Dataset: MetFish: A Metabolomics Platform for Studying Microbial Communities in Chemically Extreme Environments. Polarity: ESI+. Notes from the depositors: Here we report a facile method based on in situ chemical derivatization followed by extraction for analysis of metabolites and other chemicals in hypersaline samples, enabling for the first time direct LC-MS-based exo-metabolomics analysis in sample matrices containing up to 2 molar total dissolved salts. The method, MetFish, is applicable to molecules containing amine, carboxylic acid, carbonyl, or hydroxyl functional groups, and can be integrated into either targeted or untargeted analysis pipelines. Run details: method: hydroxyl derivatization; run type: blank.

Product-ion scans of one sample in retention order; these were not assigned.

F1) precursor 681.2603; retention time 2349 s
# m/z  intensité
148.076  9999
116.053  1752
172.116  1339
178.033  1099
57.071  663
149.080  427

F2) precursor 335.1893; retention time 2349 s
# m/z  intensité
227.023  9999
229.002  8754
211.028  4213
213.007  2411
247.013  1567
197.012  1311
228.023  1023
335.190  878
267.091  835
230.002  752

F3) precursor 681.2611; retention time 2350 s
# m/z  intensité
148.076  9999
116.053  1701
172.116  1448
178.033  1034
57.071  624
59.991  406

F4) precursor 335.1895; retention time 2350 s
# m/z  intensité
227.023  9999
229.002  8686
211.028  4953
213.007  2632
247.013  1836
197.012  1493
335.190  902
228.023  890
230.002  779
267.091  708

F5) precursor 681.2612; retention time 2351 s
# m/z  intensité
148.076  9999
116.054  1764
172.116  1294
178.033  1008
57.071  731

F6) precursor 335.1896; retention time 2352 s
# m/z  intensité
227.023  9999
229.002  9355
211.028  5234
213.007  2851
247.013  1720
197.012  1590
228.023  876
230.002  803
335.190  742
267.091  699

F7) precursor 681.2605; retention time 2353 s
# m/z  intensité
148.076  9999
116.053  1711
172.116  1427
178.033  951
57.071  635

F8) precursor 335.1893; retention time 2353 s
# m/z  intensité
227.023  9999
229.002  8969
211.028  5048
213.007  2605
197.012  1406
247.013  1300
267.091  1010
228.023  843
335.190  841
230.002  724

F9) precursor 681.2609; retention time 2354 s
# m/z  intensité
148.076  9999
116.053  1590
178.033  1050
172.116  1044
57.071  674

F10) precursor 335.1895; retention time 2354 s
# m/z  intensité
227.023  9999
229.002  9633
211.028  5087
213.007  2976
197.012  1593
335.189  1040
247.013  1018
228.023  951
230.002  900
210.993  817

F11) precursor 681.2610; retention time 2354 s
# m/z  intensité
148.076  9999
116.053  1649
172.116  1367
178.033  1023
57.071  660
59.991  415
149.080  410

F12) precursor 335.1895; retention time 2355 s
# m/z  intensité
227.023  9999
229.002  9340
211.028  5019
213.007  2920
197.012  1677
247.013  1467
267.091  853
228.023  820
335.189  815
230.002  776

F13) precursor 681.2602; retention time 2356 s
# m/z  intensité
148.076  9999
116.053  1551
172.116  1333
178.033  927
57.071  630

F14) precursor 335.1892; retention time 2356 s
# m/z  intensité
227.023  9999
229.002  9232
211.028  4960
213.007  2878
197.012  1625
247.013  1582
228.023  878
230.002  852
335.190  818
267.090  661

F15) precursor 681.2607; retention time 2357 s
# m/z  intensité
148.076  9999
116.054  1717
172.116  1368
178.033  1077
57.071  723
59.991  423

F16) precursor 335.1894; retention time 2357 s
# m/z  intensité
227.023  9999
229.002  9696
211.028  5361
213.007  3174
197.012  1665
247.013  1623
335.190  1051
228.023  1021
267.090  788
230.002  775

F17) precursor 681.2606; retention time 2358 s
# m/z  intensité
148.076  9999
116.054  1649
172.116  1319
178.033  1117
57.071  549

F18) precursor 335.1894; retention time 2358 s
# m/z  intensité
229.002  9999
227.023  9765
211.028  5097
213.007  2798
197.013  1636
247.013  1153
228.023  838
230.002  814
210.994  780
267.090  727

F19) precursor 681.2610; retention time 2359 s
# m/z  intensité
148.076  9999
116.053  1584
172.116  1390
178.033  797
57.071  645

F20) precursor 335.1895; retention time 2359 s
# m/z  intensité
227.023  9999
229.002  9442
211.028  5190
213.007  2751
197.012  1557
247.013  1483
228.023  921
335.190  890
230.002  765
267.091  727

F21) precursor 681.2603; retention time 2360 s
# m/z  intensité
148.076  9999
116.054  1559
172.116  1372
178.033  909
57.071  658
59.991  457
149.080  412

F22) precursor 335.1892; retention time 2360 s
# m/z  intensité
229.002  9999
227.023  9970
211.028  4812
213.007  2479
197.012  1537
210.992  1147
230.002  798
228.023  686
247.013  613
214.986  503

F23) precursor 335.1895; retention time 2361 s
# m/z  intensité
227.023  9999
229.002  9198
211.028  5395
213.007  2632
197.012  1784
247.013  1140
228.023  1110
230.002  867
335.190  785
210.994  736

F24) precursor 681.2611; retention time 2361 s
# m/z  intensité
148.076  9999
116.053  1733
172.116  1288
178.033  986
57.071  752

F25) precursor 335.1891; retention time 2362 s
# m/z  intensité
227.023  9999
229.002  9481
211.028  4843
213.007  2632
197.012  1687
247.013  1127
335.190  976
228.023  920
230.002  884
267.091  809

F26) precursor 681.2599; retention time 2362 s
# m/z  intensité
148.076  9999
116.054  1800
172.116  1310
178.033  997
57.071  743
149.080  412

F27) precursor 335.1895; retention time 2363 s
# m/z  intensité
227.023  9999
229.002  9257
211.028  5356
213.007  2727
197.012  1506
247.013  1496
228.023  955
230.002  853
335.190  823
267.091  771

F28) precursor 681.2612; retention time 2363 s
# m/z  intensité
148.076  9999
116.053  1686
172.116  1351
178.033  959
57.071  611

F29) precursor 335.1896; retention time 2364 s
# m/z  intensité
229.002  9999
227.023  9682
211.028  4970
213.007  2734
197.012  1786
247.013  1033
230.002  837
228.023  832
210.995  701
214.987  648

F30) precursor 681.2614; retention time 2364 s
# m/z  intensité
148.076  9999
116.053  1704
172.116  1316
178.033  1005
57.071  695

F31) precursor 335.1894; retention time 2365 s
# m/z  intensité
227.023  9999
229.002  9784
211.028  5078
213.008  2281
197.013  1363
247.013  1278
228.024  859
230.002  815
210.994  801
283.086  776

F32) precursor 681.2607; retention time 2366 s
# m/z  intensité
148.076  9999
116.054  1688
172.116  1131
178.033  1067
57.071  740
59.991  446

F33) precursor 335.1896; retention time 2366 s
# m/z  intensité
229.002  9999
227.023  9501
211.028  4729
213.007  2744
197.012  1549
247.013  1034
210.993  879
228.023  809
335.190  769
267.091  622

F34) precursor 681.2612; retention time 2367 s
# m/z  intensité
148.076  9999
116.053  1708
172.116  1140
178.033  982
57.071  769
59.991  419

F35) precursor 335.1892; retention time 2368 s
# m/z  intensité
227.023  9999
229.002  9608
211.028  5327
213.007  2761
197.012  1742
247.013  1431
228.023  926
230.002  790
335.190  727
267.091  722

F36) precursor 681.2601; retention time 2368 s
# m/z  intensité
148.076  9999
116.053  1673
172.116  1267
178.033  1022
57.071  708

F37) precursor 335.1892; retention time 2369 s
# m/z  intensité
227.023  9999
229.002  9618
211.028  5395
213.007  2822
197.012  1612
247.012  1106
210.993  910
228.023  866
230.002  845
335.189  671

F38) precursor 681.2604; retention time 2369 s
# m/z  intensité
148.076  9999
116.053  1644
172.116  1490
178.033  1033
57.071  658

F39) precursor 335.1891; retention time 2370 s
# m/z  intensité
227.023  9999
229.002  8949
211.028  5097
213.007  2614
197.012  1507
247.013  1267
335.190  938
267.090  874
228.023  754
230.002  750

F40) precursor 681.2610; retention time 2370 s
# m/z  intensité
148.076  9999
116.053  1609
172.116  1557
178.033  810
57.071  547

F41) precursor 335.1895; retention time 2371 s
# m/z  intensité
227.023  9999
229.002  9149
211.028  5024
213.007  2617
247.013  1682
197.012  1427
335.190  882
267.091  873
230.002  834
228.023  754

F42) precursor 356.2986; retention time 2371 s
# m/z  intensité
153.061  9999
185.033  8324
152.053  6083
172.116  2058
236.060  1710
138.038  1384
184.025  1319
149.063  823
119.053  721
133.068  719

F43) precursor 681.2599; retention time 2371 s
# m/z  intensité
148.076  9999
116.053  1680
172.116  1019
178.033  977
57.071  729
59.991  410

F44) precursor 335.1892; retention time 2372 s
# m/z  intensité
227.023  9999
229.002  9677
211.028  4953
213.007  3064
197.012  1637
247.013  920
228.022  895
230.002  832
210.994  810
267.091  763

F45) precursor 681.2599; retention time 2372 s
# m/z  intensité
148.076  9999
116.053  1597
172.116  1224
178.033  966
57.071  788
59.991  402

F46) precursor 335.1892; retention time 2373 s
# m/z  intensité
227.023  9999
229.002  9550
211.028  5493
213.007  2881
197.012  1686
247.013  1001
210.993  928
228.023  889
230.002  875
267.090  731

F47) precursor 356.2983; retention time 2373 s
# m/z  intensité
153.061  9999
185.033  9218
152.053  7128
236.061  1938
172.116  1930
138.038  1261
184.026  1208
116.054  724
133.069  724
96.995  556

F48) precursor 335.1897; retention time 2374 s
# m/z  intensité
227.023  9999
229.002  9203
211.028  4834
213.007  2817
247.013  1843
197.012  1349
228.023  838
230.002  809
267.091  693
335.190  612

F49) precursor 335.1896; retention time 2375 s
# m/z  intensité
227.023  9999
229.002  9442
211.028  5341
213.007  2817
197.012  1654
247.013  1567
267.091  992
228.023  982
335.190  903
230.002  789

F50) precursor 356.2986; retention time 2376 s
# m/z  intensité
153.061  9999
185.033  8139
152.053  6889
172.116  1981
236.060  1828
138.038  1234
184.025  1070
133.068  720
119.053  608
57.071  563

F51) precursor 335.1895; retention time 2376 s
# m/z  intensité
227.023  9999
229.002  9677
211.028  5297
213.007  2666
197.012  1695
247.013  1050
228.023  968
230.002  876
210.994  761
267.091  632

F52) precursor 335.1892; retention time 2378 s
# m/z  intensité
229.002  9999
227.023  9926
211.028  5331
213.007  2873
197.012  1759
210.993  948
267.091  843
230.002  840
228.023  821
247.013  706

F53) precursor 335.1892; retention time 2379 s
# m/z  intensité
227.023  9999
229.002  9735
211.028  5371
213.007  3027
197.012  1688
267.090  1075
335.190  1011
230.002  864
228.023  809
247.013  766

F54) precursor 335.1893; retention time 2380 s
# m/z  intensité
229.002  9999
227.023  9755
211.028  5405
213.007  2351
197.012  1476
267.090  1074
247.012  978
210.991  895
335.190  590
228.023  577

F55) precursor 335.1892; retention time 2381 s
# m/z  intensité
227.023  9999
229.002  9975
211.028  4973
213.007  2739
197.012  1954
210.993  967
228.023  904
247.012  818
230.002  771
335.190  728

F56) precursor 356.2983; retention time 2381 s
# m/z  intensité
153.061  9999
185.033  9213
152.053  7280
172.116  1816
236.060  1710
138.038  1560
184.025  1224
133.068  794
119.053  717
116.053  660

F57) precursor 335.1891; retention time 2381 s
# m/z  intensité
227.023  9999
229.002  9418
211.028  5253
213.007  2932
197.012  1629
228.023  1017
335.190  981
247.012  835
267.091  810
230.002  763

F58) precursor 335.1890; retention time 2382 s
# m/z  intensité
227.023  9999
229.002  9608
211.028  5048
213.007  2925
197.012  1828
230.002  884
210.994  878
228.023  870
247.013  814
267.090  660

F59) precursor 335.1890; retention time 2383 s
# m/z  intensité
227.023  9999
229.002  9252
211.028  5312
213.007  2790
197.012  1816
247.013  1089
228.022  1039
230.002  975
210.994  918
267.091  737

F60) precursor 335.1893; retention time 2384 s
# m/z  intensité
227.023  9999
229.002  9638
211.028  5444
213.007  2656
197.012  1712
247.013  1349
228.023  1078
267.090  893
230.002  856
335.190  812

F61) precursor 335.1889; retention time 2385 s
# m/z  intensité
227.023  9999
229.002  9379
211.028  5458
213.007  2556
197.012  1687
228.023  905
335.190  839
247.013  731
267.091  661
230.002  612

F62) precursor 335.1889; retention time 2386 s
# m/z  intensité
227.023  9999
229.002  9745
211.028  5331
213.007  2956
197.012  1516
267.091  1002
228.023  939
335.189  886
247.013  859
210.992  771

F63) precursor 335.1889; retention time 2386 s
# m/z  intensité
229.002  9999
227.023  9926
211.028  4711
213.007  2961
197.013  1356
267.090  1059
247.012  981
335.190  970
228.023  848
230.001  665

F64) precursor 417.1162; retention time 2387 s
# m/z  intensité
148.076  9999
172.116  7441
116.053  3247
236.060  3178
57.071  899
149.079  481
59.991  454

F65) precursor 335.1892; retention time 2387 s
# m/z  intensité
227.023  9999
229.002  9682
211.028  5366
213.007  3161
197.012  1643
247.013  1422
228.023  923
230.002  805
210.994  740
267.091  593

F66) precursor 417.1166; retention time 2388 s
# m/z  intensité
148.076  9999
172.116  6952
236.060  3493
116.053  2639
57.071  750

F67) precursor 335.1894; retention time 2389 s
# m/z  intensité
227.023  9999
229.002  8461
211.028  4992
213.007  2690
247.013  2119
197.012  1296
335.190  961
267.090  952
228.023  900
230.003  668

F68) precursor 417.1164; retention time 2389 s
# m/z  intensité
148.076  9999
172.116  7138
236.060  3525
116.053  2871
57.071  809
59.991  424

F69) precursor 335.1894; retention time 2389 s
# m/z  intensité
227.023  9999
229.002  9682
211.028  5024
213.007  2717
197.012  1471
247.013  1421
228.023  859
230.002  795
335.190  754
267.090  744

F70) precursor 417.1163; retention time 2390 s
# m/z  intensité
148.076  9999
172.116  7319
236.060  3952
116.053  2474
57.071  639
149.080  442

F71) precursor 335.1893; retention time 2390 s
# m/z  intensité
227.023  9999
229.002  9442
211.028  5087
213.007  2795
197.012  1588
247.013  1471
228.023  926
230.002  822
267.091  763
335.190  700

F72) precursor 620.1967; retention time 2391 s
# m/z  intensité
172.116  9999
116.053  9174
148.076  7480
204.088  5454
57.071  3645
59.991  1993
268.032  1775
164.053  1251
89.043  919
236.060  620

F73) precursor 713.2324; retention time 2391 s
# m/z  intensité
148.076  9999
172.116  1860
116.053  1439
236.060  792
178.033  630
149.079  412

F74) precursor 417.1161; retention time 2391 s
# m/z  intensité
148.076  9999
172.116  6928
236.060  3320
116.053  2995
57.071  835
59.991  461

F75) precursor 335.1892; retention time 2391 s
# m/z  intensité
227.023  9999
229.002  8915
211.028  5136
213.007  2727
247.013  1622
197.012  1503
228.023  901
230.002  840
335.190  799
267.090  771

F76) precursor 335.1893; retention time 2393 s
# m/z  intensité
227.023  9999
229.002  9462
211.028  5019
213.007  2690
197.012  1505
247.013  1421
228.023  863
335.190  768
267.091  759
230.002  729

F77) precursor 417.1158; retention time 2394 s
# m/z  intensité
148.076  9999
172.116  6181
236.060  3249
116.053  2605

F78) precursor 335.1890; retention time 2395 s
# m/z  intensité
227.023  9999
229.002  9379
211.028  4965
213.007  2685
197.012  1516
247.013  1350
228.023  892
335.190  868
267.090  806
230.002  733

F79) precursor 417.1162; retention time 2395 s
# m/z  intensité
148.076  9999
172.116  6865
236.060  3493
116.053  2829
57.071  932
59.991  511

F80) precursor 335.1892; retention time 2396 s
# m/z  intensité
227.023  9999
229.002  9081
211.028  5014
213.007  2780
247.013  2096
197.012  1452
228.023  847
230.002  836
267.090  685
335.190  662

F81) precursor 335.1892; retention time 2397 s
# m/z  intensité
229.002  9999
227.023  9940
211.028  5190
213.007  2922
197.012  1697
210.993  957
247.013  939
230.002  861
267.091  817
228.023  784

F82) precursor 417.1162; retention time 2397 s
# m/z  intensité
148.076  9999
172.116  7182
236.060  4187
116.053  2469
57.071  679
149.080  439
59.991  410

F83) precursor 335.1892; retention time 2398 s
# m/z  intensité
227.023  9999
229.002  9569
211.028  4863
213.007  2729
197.012  1670
230.003  1024
228.024  962
247.013  864
210.991  647
212.028  586

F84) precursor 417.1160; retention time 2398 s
# m/z  intensité
148.076  9999
172.116  7363
236.060  3923
116.053  3093
57.071  772
173.119  493

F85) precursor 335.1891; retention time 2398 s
# m/z  intensité
227.023  9999
229.002  9765
211.028  5234
213.007  2873
197.012  1678
247.013  1267
228.023  873
230.002  756
267.090  682
335.190  625

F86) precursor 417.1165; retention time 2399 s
# m/z  intensité
148.076  9999
172.116  7114
236.060  3403
116.054  2981
57.071  753
59.991  506
149.080  415

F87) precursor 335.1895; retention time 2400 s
# m/z  intensité
227.023  9999
229.002  9013
211.028  5019
213.007  2839
247.013  1886
197.012  1604
228.023  858
230.002  810
267.090  667
335.190  591

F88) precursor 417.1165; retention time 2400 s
# m/z  intensité
148.076  9999
172.116  6938
236.060  3598
116.053  2942
57.071  775
59.991  422

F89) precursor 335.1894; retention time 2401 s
# m/z  intensité
227.023  9999
229.002  8734
211.028  4904
213.007  2627
247.013  2106
197.012  1409
228.023  964
230.002  829
335.190  789
267.091  751

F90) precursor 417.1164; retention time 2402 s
# m/z  intensité
148.076  9999
172.116  7133
236.060  3784
116.053  2666
57.071  702
59.991  479
149.080  473

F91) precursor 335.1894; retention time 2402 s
# m/z  intensité
227.023  9999
229.002  9579
211.028  5053
213.007  2771
197.012  1584
247.013  1319
230.002  856
228.023  820
267.091  782
335.190  725

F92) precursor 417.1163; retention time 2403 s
# m/z  intensité
148.076  9999
172.116  7582
236.060  3684
116.053  2798
57.071  852
149.079  406

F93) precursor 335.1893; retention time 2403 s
# m/z  intensité
229.002  9999
227.023  9667
211.028  5615
213.007  2934
197.013  1494
247.013  1062
228.023  843
230.003  815
210.994  709
335.189  685

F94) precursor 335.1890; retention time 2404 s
# m/z  intensité
227.023  9999
229.002  9618
211.028  5063
213.007  2905
197.012  1653
247.012  1113
228.023  998
230.002  820
210.994  755
267.091  701

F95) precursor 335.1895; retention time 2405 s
# m/z  intensité
229.002  9999
227.023  9745
211.028  4948
213.007  2754
197.012  1647
247.013  1079
228.023  893
230.003  669
210.995  617
214.987  597

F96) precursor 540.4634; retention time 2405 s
# m/z  intensité
540.464  9999
172.116  3591
116.053  2605
206.104  1443
57.071  769
59.991  478
83.086  172

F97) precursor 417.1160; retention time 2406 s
# m/z  intensité
148.076  9999
172.116  7367
236.060  4111
116.053  2868
57.071  641

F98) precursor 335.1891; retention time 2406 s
# m/z  intensité
227.023  9999
229.002  9496
211.028  5214
213.007  2932
197.012  1675
247.013  950
210.994  845
228.023  741
230.002  673
267.091  672

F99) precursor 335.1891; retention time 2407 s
# m/z  intensité
227.023  9999
229.002  9838
211.028  5429
213.007  2756
197.012  1556
247.013  993
230.002  931
210.994  843
228.023  816
335.190  799

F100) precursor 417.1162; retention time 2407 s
# m/z  intensité
148.076  9999
172.116  7118
116.054  3413
236.060  3388
57.071  716
149.080  490
59.991  486

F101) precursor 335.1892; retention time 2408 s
# m/z  intensité
227.023  9999
229.002  9784
211.028  4995
213.007  2673
197.012  1516
247.013  1327
230.002  804
228.023  762
210.994  663
267.090  640

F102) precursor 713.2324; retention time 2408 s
# m/z  intensité
148.076  9999
172.116  1853
116.054  1349
236.060  776
178.033  594
57.071  520

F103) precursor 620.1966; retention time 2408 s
# m/z  intensité
116.053  9999
172.116  9408
148.076  8427
204.088  4941
57.071  4904
59.991  2165
164.052  1278
89.043  1243
268.033  1231
55.055  479

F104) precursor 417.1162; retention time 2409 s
# m/z  intensité
148.076  9999
172.116  7680
236.060  3625
116.053  3117
57.071  1044

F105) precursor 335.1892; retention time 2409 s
# m/z  intensité
227.023  9999
229.002  9335
211.028  5014
213.007  2842
197.012  1582
247.013  1487
228.023  957
230.002  738
267.090  674
210.995  606

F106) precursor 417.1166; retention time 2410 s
# m/z  intensité
148.076  9999
172.116  6869
236.060  3523
116.053  2920
57.071  793
149.079  452
59.991  411

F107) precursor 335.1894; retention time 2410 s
# m/z  intensité
227.023  9999
229.002  9120
211.028  4753
213.007  3010
247.013  1598
197.012  1478
228.024  883
230.003  748
335.190  598
267.091  580

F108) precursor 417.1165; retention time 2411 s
# m/z  intensité
148.076  9999
172.116  7182
236.060  3657
116.053  3015
57.071  838
59.991  539
149.079  447

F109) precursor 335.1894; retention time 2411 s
# m/z  intensité
227.023  9999
229.002  9521
211.028  5161
213.007  2968
197.012  1598
247.013  1366
228.023  902
230.002  836
210.995  654
267.091  635

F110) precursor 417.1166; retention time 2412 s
# m/z  intensité
148.076  9999
172.116  7314
116.053  3459
236.060  3330
57.071  517

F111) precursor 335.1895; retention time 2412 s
# m/z  intensité
229.002  9999
227.023  9159
211.028  4626
213.007  2727
197.012  1683
228.023  878
210.992  601
267.090  560
230.002  508
247.012  488

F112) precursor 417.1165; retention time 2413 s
# m/z  intensité
148.076  9999
172.116  6962
236.060  3418
116.053  2688
57.071  674

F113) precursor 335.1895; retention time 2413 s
# m/z  intensité
227.023  9999
229.002  9091
211.028  4685
213.007  2707
197.012  1490
247.013  1213
335.189  973
230.002  953
267.090  795
228.023  653

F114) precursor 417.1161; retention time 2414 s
# m/z  intensité
148.076  9999
172.116  7402
236.060  3642
116.053  2946
57.071  831
59.991  511

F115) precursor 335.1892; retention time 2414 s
# m/z  intensité
227.023  9999
229.002  9267
211.028  4777
213.007  2505
197.012  1636
247.013  1527
228.023  1000
335.190  727
230.002  688
267.091  608

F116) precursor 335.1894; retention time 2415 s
# m/z  intensité
227.023  9999
229.002  9696
211.028  4838
213.007  2685
197.012  1815
230.003  1056
247.013  1009
228.024  983
335.189  760
267.090  743

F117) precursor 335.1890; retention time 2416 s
# m/z  intensité
229.002  9999
227.023  8969
211.028  4436
213.007  2408
197.012  1703
228.023  931
267.090  809
247.012  755
210.991  441

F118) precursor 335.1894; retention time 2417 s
# m/z  intensité
229.002  9999
227.023  9823
211.028  4448
213.007  2314
197.012  2145
228.023  906
267.091  810
230.003  787
247.013  509
335.189  506
